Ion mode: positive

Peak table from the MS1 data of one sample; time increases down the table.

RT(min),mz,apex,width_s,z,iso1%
4.58,247.891,2.3e3,6,-,-
4.59,259.094,2.4e3,2,-,-
4.60,287.173,1.1e4,3,1,16
4.60,177.953,2.4e3,100,-,-
4.60,274.965,2.3e3,2,-,-
4.60,603.538,2.3e3,4,-,-
4.60,249.915,2.2e3,3,-,-
4.62,255.945,1.7e4,42,-,-
4.62,367.135,8.9e3,3,1,19
4.63,316.247,2.5e3,2,-,-
4.63,245.914,2.4e3,21,-,-
4.64,250.177,8.4e3,6,1,17
4.67,301.076,3.7e3,71,-,-
4.67,362.190,5.0e3,3,-,-
4.68,257.979,4.8e3,4,-,-
4.68,171.992,4.3e3,221,-,-
4.68,247.891,2.5e3,10,-,-
4.70,271.188,9.6e3,3,1,11
4.71,96.961,2.3e3,136,-,-
4.71,137.987,2.3e3,155,-,-
4.71,790.558,2.2e3,18,-,-
4.72,344.212,4.7e3,3,1,33
4.73,308.125,5.2e3,3,-,-
4.74,282.903,3.7e3,3,-,-
4.74,270.168,2.4e3,2,-,-
4.74,274.965,2.4e3,22,-,-
4.75,90.526,4.2e3,161,-,-
4.75,298.044,2.1e3,6,-,-
4.76,156.041,5.1e3,231,-,-
4.76,257.979,4.4e3,2,-,-
4.77,236.999,3.0e3,51,-,-
4.78,260.166,1.1e4,3,-,-
4.79,359.290,7.2e3,3,1,22
4.79,245.917,2.1e3,4,-,-
4.80,219.896,4.2e3,18,-,-
4.80,790.556,2.9e3,14,-,-
4.80,249.915,2.1e3,3,-,-
4.81,282.903,4.0e3,3,-,-
4.82,90.526,4.0e3,2,-,-
4.82,229.142,2.1e3,6,-,-
4.83,353.157,6.5e3,3,-,-
4.84,782.563,2.2e3,24,-,-
4.84,158.961,8.6e3,169,-,-
4.84,257.979,4.6e3,4,-,-
4.84,282.907,4.0e3,7,-,-
4.85,257.975,4.7e3,14,-,-
4.85,90.506,4.5e3,8,-,-
4.85,249.915,2.3e3,5,-,-
4.86,309.132,1.4e4,3,1,12
4.86,365.278,4.3e3,3,-,-
4.86,219.899,4.1e3,2,-,-
4.86,147.035,2.4e3,43,-,-
4.86,240.232,2.1e3,3,-,-
4.87,255.157,3.8e3,3,-,-
4.89,350.141,2.9e3,3,-,-
4.90,171.140,3.4e3,3,-,-
4.91,256.263,3.0e3,3,-,-
4.91,231.907,5.7e3,159,-,-
4.91,219.896,4.4e3,7,-,-
4.92,216.950,3.2e3,247,-,-
4.92,129.979,3.2e3,208,-,-
4.93,245.914,2.3e3,2,-,-
4.93,229.139,2.2e3,9,-,-
4.94,257.979,4.6e3,4,-,-
4.94,318.299,4.2e3,3,1,18
4.96,344.220,4.3e3,3,-,-
4.96,260.925,3.1e3,47,-,-
4.96,593.333,2.1e3,3,1,47
4.97,245.917,2.3e3,4,-,-
4.97,603.536,2.3e3,21,-,-
4.98,217.107,2.3e3,4,-,-
4.98,245.080,5.5e3,3,-,-
4.98,149.022,2.5e3,2,-,-
4.98,249.918,2.2e3,3,-,-
4.99,358.228,3.6e3,3,-,-
4.99,288.291,1.0e4,3,1,19
4.99,385.307,8.4e3,3,1,24
4.99,596.473,5.1e3,3,1,31
5.00,82.014,3.8e3,246,-,-
5.00,375.770,3.0e3,4,2,39
5.00,552.446,3.0e3,4,-,-
5.00,640.499,5.1e3,3,1,34
5.01,684.525,5.1e3,3,1,36
5.01,397.783,4.7e3,3,2,41
5.01,198.940,1.2e4,111,-,-
5.01,280.099,9.2e3,1,-,-
5.01,430.820,2.8e3,3,2,41
5.02,184.002,1.1e4,250,-,-
5.02,441.813,6.2e3,3,2,52
5.02,463.824,5.4e3,3,2,49
5.02,419.798,5.1e3,3,2,42
5.02,485.837,4.8e3,3,2,47
5.02,483.360,4.8e3,3,2,48
5.02,728.549,4.5e3,3,1,38
5.02,505.372,4.2e3,3,2,50
5.02,461.345,3.7e3,3,2,53
5.02,507.851,3.4e3,3,2,49
5.02,527.386,3.4e3,3,2,71
5.02,439.331,2.7e3,4,2,48
5.02,549.397,2.7e3,2,2,68
